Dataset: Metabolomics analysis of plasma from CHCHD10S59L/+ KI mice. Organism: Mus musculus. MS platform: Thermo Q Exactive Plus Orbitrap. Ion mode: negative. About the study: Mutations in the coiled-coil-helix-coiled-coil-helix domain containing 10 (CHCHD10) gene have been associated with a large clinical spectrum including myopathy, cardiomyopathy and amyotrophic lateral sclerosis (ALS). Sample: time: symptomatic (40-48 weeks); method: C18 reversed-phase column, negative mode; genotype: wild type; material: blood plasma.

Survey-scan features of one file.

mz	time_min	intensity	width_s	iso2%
336.859	0.02	7.5e6	5	-
308.864	0.02	3.9e6	4	-
326.830	0.02	1.3e6	5	29
134.894	0.37	1.2e6	22	-
114.933	0.55	2.3e6	22	-
118.926	0.55	1.3e6	22	-
116.927	0.59	4.4e7	22	-
117.927	0.59	5.1e6	22	-
235.926	0.59	1.1e7	24	-
207.931	0.59	8.2e6	23	-
261.851	0.59	3.8e6	19	-
352.854	0.59	3.5e6	19	-
99.925	0.59	2.2e6	23	-
144.922	0.61	2.7e6	22	-
275.906	0.65	2.5e6	2	15
246.887	0.65	2.0e6	2	-
365.885	0.65	1.8e6	2	3
291.884	0.65	1.8e6	2	-
288.937	0.65	5.0e6	2	15
304.915	0.65	3.0e6	2	14
272.959	0.65	2.8e6	2	25
174.955	0.66	1.8e7	3	1
146.960	0.66	2.0e6	3	-
130.983	0.66	1.4e6	3	14
115.920	0.66	1.8e7	21	3
158.978	0.66	8.8e6	3	15
242.944	0.67	4.4e6	2	2
226.966	0.67	4.4e6	2	15
362.941	0.67	3.5e6	2	13
294.954	0.67	3.1e6	2	12
378.918	0.67	2.8e6	2	11
310.932	0.67	2.3e6	2	-
446.905	0.67	1.3e6	2	10
371.901	0.67	1.3e6	2	-
394.892	0.68	1.3e6	3	30
452.923	0.69	3.8e6	7	-
520.911	0.69	2.0e6	6	-
588.898	0.69	1.3e6	6	-
756.822	0.70	2.1e6	6	-
672.860	0.70	1.8e6	6	-
824.809	0.71	1.2e6	6	-
604.873	0.74	3.6e6	6	-
264.935	0.74	2.5e7	5	-
316.948	0.74	2.0e7	6	3
688.834	0.74	3.7e6	6	-
772.796	0.74	3.5e6	6	-
502.843	0.74	2.0e6	4	10
248.961	0.74	3.9e7	6	-
180.972	0.74	2.1e7	6	-
536.885	0.74	6.3e6	6	-
570.831	0.74	1.9e6	5	10
130.957	0.74	1.2e6	4	-
112.984	0.75	1.2e8	6	1
128.958	0.75	1.8e7	5	-
468.897	0.75	1.1e7	6	8
196.946	0.75	6.2e6	5	8
840.783	0.75	1.7e6	6	24
332.922	0.75	2.5e7	5	6
484.871	0.75	1.4e7	5	15
400.910	0.75	1.4e7	6	7
416.884	0.75	1.3e7	5	15
552.859	0.75	1.0e7	5	16
500.845	0.75	9.0e6	4	-
280.909	0.75	7.2e6	4	15
620.846	0.75	6.8e6	6	17
432.858	0.75	5.9e6	4	21
804.744	0.75	2.7e6	4	-
856.757	0.75	2.2e6	5	30
448.832	0.75	1.5e6	3	28
600.781	0.75	1.3e6	3	46
348.896	0.76	1.4e7	5	14
568.833	0.76	8.8e6	5	-
636.820	0.76	7.6e6	5	22
704.808	0.76	5.3e6	5	22
652.794	0.76	5.2e6	3	28
364.870	0.76	4.4e6	3	-
584.807	0.76	4.3e6	4	27
720.782	0.76	4.2e6	4	30
516.819	0.76	3.3e6	4	30
736.756	0.76	2.5e6	4	41
266.933	0.76	1.6e6	6	-
296.883	0.76	1.2e6	3	-
790.769	0.76	1.2e6	5	16
384.936	0.76	7.2e6	7	-
788.770	0.76	3.8e6	5	-
668.769	0.76	2.1e6	3	-
213.049	0.79	7.6e6	3	-
281.037	0.79	1.4e6	3	-
364.998	0.79	1.2e6	2	6
349.025	0.79	1.2e6	2	-
327.970	0.80	1.6e6	2	-
411.932	0.80	1.2e6	3	10
343.944	0.80	1.4e6	3	11
259.982	0.80	1.1e6	3	-
191.994	0.81	6.7e6	3	4
186.038	0.81	2.1e6	3	-
207.968	0.81	1.2e6	4	-
293.049	0.82	1.7e6	4	-
131.081	0.82	1.5e6	3	-
198.049	0.82	2.9e6	2	-
